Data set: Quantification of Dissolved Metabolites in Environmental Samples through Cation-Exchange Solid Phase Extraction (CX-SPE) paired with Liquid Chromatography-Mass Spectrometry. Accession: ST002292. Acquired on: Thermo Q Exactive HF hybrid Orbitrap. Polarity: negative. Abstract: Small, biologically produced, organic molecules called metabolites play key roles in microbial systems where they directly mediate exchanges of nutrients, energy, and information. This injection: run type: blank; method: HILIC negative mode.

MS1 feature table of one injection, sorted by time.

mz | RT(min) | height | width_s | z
204.089 | 11.48 | 7.4e4 | 19 | -
135.030 | 11.48 | 7.1e4 | 12 | -
200.057 | 11.48 | 7.0e4 | 12 | -
117.045 | 11.48 | 6.3e4 | 13 | -
151.051 | 11.48 | 6.2e4 | 22 | -
229.084 | 11.48 | 6.2e4 | 8 | -
158.072 | 11.48 | 6.0e4 | 27 | -
215.057 | 11.48 | 6.0e4 | 8 | -
199.062 | 11.48 | 5.6e4 | 12 | -
224.094 | 11.48 | 5.2e4 | 44 | -
346.880 | 11.48 | 5.0e4 | 11 | -
115.029 | 11.48 | 4.5e4 | 5 | -
177.041 | 11.48 | 3.7e4 | 8 | -
124.051 | 11.49 | 2.9e5 | 7 | -
66.009 | 11.49 | 2.8e5 | 7 | -
189.078 | 11.49 | 2.6e5 | 5 | -
149.046 | 11.49 | 2.1e5 | 7 | -
121.040 | 11.49 | 2.0e5 | 10 | -
108.019 | 11.49 | 2.0e5 | 7 | -
99.019 | 11.49 | 1.9e5 | 46 | -
65.997 | 11.49 | 1.7e5 | 13 | -
173.045 | 11.49 | 1.7e5 | 24 | -
173.083 | 11.49 | 1.7e5 | 10 | -
293.892 | 11.49 | 1.5e5 | 11 | -
94.029 | 11.49 | 1.5e5 | 138 | -
202.073 | 11.49 | 1.5e5 | 10 | -
136.936 | 11.49 | 1.4e5 | 17 | -
146.035 | 11.49 | 1.4e5 | 7 | -
125.035 | 11.49 | 1.4e5 | 14 | -
134.071 | 11.49 | 1.3e5 | 5 | -
89.013 | 11.49 | 1.2e5 | 7 | -
120.019 | 11.49 | 1.1e5 | 7 | -
364.890 | 11.49 | 1.1e5 | 15 | -
210.078 | 11.49 | 1.0e5 | 15 | -
162.078 | 11.49 | 1.0e5 | 11 | -
203.093 | 11.49 | 9.8e4 | 13 | -
158.047 | 11.49 | 9.8e4 | 14 | -
164.082 | 11.49 | 9.0e4 | 15 | -
164.046 | 11.49 | 9.0e4 | 11 | -
193.073 | 11.49 | 8.7e4 | 12 | -
61.027 | 11.49 | 8.7e4 | 10 | -
191.093 | 11.49 | 8.6e4 | 17 | -
161.083 | 11.49 | 8.5e4 | 11 | -
76.987 | 11.49 | 8.4e4 | 17 | -
203.056 | 11.49 | 8.0e4 | 10 | -
188.057 | 11.49 | 7.9e4 | 10 | -
138.030 | 11.49 | 7.7e4 | 12 | -
191.056 | 11.49 | 7.7e4 | 30 | -
140.985 | 11.49 | 7.3e4 | 30 | -
156.056 | 11.49 | 7.3e4 | 27 | -
241.085 | 11.49 | 7.1e4 | 9 | -
84.019 | 11.49 | 7.1e4 | 19 | -
237.089 | 11.49 | 7.0e4 | 24 | -
148.062 | 11.49 | 6.7e4 | 10 | -
92.032 | 11.49 | 6.6e4 | 10 | -
188.094 | 11.49 | 6.5e4 | 9 | -
95.220 | 11.49 | 5.9e4 | 18 | -
230.105 | 11.49 | 5.6e4 | 30 | -
227.105 | 11.49 | 5.1e4 | 10 | -
94.740 | 11.49 | 4.9e4 | 30 | -
132.020 | 11.49 | 4.8e4 | 16 | -
95.060 | 11.49 | 4.8e4 | 30 | -
158.035 | 11.49 | 4.1e4 | 39 | -
80.011 | 11.51 | 2.9e5 | 703 | -
115.014 | 11.51 | 5.9e4 | 10 | -
80.916 | 11.53 | 8.1e4 | 20 | -
227.099 | 11.53 | 6.6e4 | 18 | -
104.034 | 11.53 | 6.5e4 | 7 | -
156.954 | 11.53 | 5.6e4 | 14 | -
124.001 | 11.53 | 4.8e4 | 41 | -
141.030 | 11.54 | 3.9e4 | 15 | -
137.940 | 11.56 | 2.0e5 | 38 | -
216.922 | 11.56 | 7.9e4 | 16 | -
146.045 | 11.56 | 6.3e4 | 23 | -
143.071 | 11.56 | 4.5e4 | 30 | -
176.929 | 11.56 | 4.3e4 | 26 | -
126.904 | 11.56 | 4.0e4 | 14 | -
300.905 | 11.57 | 9.1e4 | 41 | -
125.899 | 11.57 | 7.7e4 | 8 | -
94.997 | 11.57 | 6.1e4 | 45 | -
258.922 | 11.57 | 5.5e4 | 46 | -
139.937 | 11.57 | 4.5e4 | 7 | -
203.997 | 11.57 | 3.9e4 | 13 | -
94.040 | 11.59 | 4.5e4 | 15 | -
215.068 | 11.59 | 4.0e4 | 33 | -
381.204 | 11.59 | 3.9e4 | 14 | -
61.027 | 11.61 | 6.4e4 | 24 | -
180.077 | 11.62 | 4.8e4 | 10 | -
169.014 | 11.62 | 4.4e4 | 16 | -
136.991 | 11.62 | 4.0e4 | 32 | -
84.027 | 11.64 | 5.0e4 | 41 | -
137.046 | 11.64 | 4.8e4 | 10 | -
61.115 | 11.65 | 8.5e4 | 5 | -
76.003 | 11.65 | 5.7e4 | 33 | -
257.940 | 11.65 | 4.8e4 | 29 | -
132.020 | 11.65 | 4.2e4 | 7 | -
127.039 | 11.65 | 4.0e4 | 9 | -
104.024 | 11.67 | 7.2e4 | 34 | -
235.122 | 11.67 | 4.9e4 | 31 | -
187.098 | 11.67 | 4.1e4 | 38 | -
